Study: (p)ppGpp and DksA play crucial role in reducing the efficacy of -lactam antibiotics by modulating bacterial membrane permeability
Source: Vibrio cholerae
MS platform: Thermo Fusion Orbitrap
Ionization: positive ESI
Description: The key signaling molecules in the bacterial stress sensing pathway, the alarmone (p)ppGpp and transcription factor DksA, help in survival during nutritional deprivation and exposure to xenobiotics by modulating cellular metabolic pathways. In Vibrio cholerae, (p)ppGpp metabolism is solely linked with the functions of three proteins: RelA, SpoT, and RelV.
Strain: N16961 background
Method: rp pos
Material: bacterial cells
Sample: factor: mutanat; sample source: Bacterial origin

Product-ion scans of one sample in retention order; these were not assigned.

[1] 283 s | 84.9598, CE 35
(69.9253,100%) | (78.3513,99%) | (73.5874,97%) | (61.6607,96%) | (59.0383,92%) | (60.2225,84%)

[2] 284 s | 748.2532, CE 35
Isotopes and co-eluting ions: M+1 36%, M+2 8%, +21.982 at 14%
(60.0560,100%) | (748.2562,68%) | (416.7766,26%) | (637.5685,25%) | (312.3317,24%) | (154.0616,24%) | (196.0833,22%) | (389.7820,22%) | (642.5377,21%) | (70.9396,20%) | (54.0643,18%)

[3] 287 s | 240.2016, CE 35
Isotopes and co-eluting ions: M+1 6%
(136.0759,100%) | (84.0811,97%) | (91.0546,76%) | (129.1024,71%) | (240.2010,67%) | (67.0683,54%) | (183.0886,53%)

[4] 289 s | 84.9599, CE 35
(53.3254,100%) | (70.3232,92%)

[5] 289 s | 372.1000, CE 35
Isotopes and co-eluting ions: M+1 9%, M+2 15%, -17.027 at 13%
(73.0472,100%) | (356.0716,78%) | (91.0578,73%) | (286.0107,61%) | (285.0106,35%) | (269.9789,19%) | (268.9790,16%) | (74.0468,14%) | (355.0711,12%) | (92.0572,11%) | (74.0504,9%) | (92.0610,8%) | (111.0443,7%) | (300.0622,6%) | (136.0622,5%) | (357.0706,5%) | (167.0558,5%) | (61.0108,4%) | (101.0598,4%) | (304.0199,4%) | (317.7010,3%) | (79.8703,3%)

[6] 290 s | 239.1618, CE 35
(239.1627,100%) | (73.0470,45%) | (149.9781,44%) | (55.0346,37%) | (150.0140,36%) | (127.0128,35%) | (104.8547,30%) | (150.0046,30%) | (149.9701,29%)

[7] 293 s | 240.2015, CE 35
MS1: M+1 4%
(240.2024,100%) | (54.9708,68%) | (117.9527,66%) | (119.8566,63%) | (103.1329,60%) | (96.0500,60%) | (98.0803,57%)

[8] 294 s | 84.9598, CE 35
(55.1359,100%) | (54.7199,98%) | (67.2067,97%) | (54.4445,96%) | (80.6749,91%) | (59.9224,91%) | (74.4588,89%) | (52.6418,83%)

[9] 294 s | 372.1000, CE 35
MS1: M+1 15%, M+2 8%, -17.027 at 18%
(73.0472,100%) | (91.0579,89%) | (356.0721,75%) | (286.0107,72%) | (285.0109,37%) | (269.9792,21%) | (74.0468,17%) | (268.9790,14%) | (74.0504,13%) | (92.0573,12%) | (355.0714,11%) | (92.0609,7%) | (300.0630,6%) | (283.0306,4%) | (329.6984,4%) | (83.1090,4%) | (350.1589,4%) | (146.1623,4%) | (355.2094,4%) | (67.9139,3%) | (250.0046,3%)

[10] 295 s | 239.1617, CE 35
(239.1624,100%) | (73.0471,36%) | (138.0248,27%) | (62.8874,26%) | (137.1008,26%)

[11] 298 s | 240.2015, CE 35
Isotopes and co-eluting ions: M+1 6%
(240.2023,100%) | (118.0712,69%) | (51.9424,62%) | (58.0567,57%)

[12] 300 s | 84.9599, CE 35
(81.1039,100%) | (67.2269,95%) | (75.7930,91%) | (57.5273,86%) | (56.8846,84%) | (60.4666,83%)
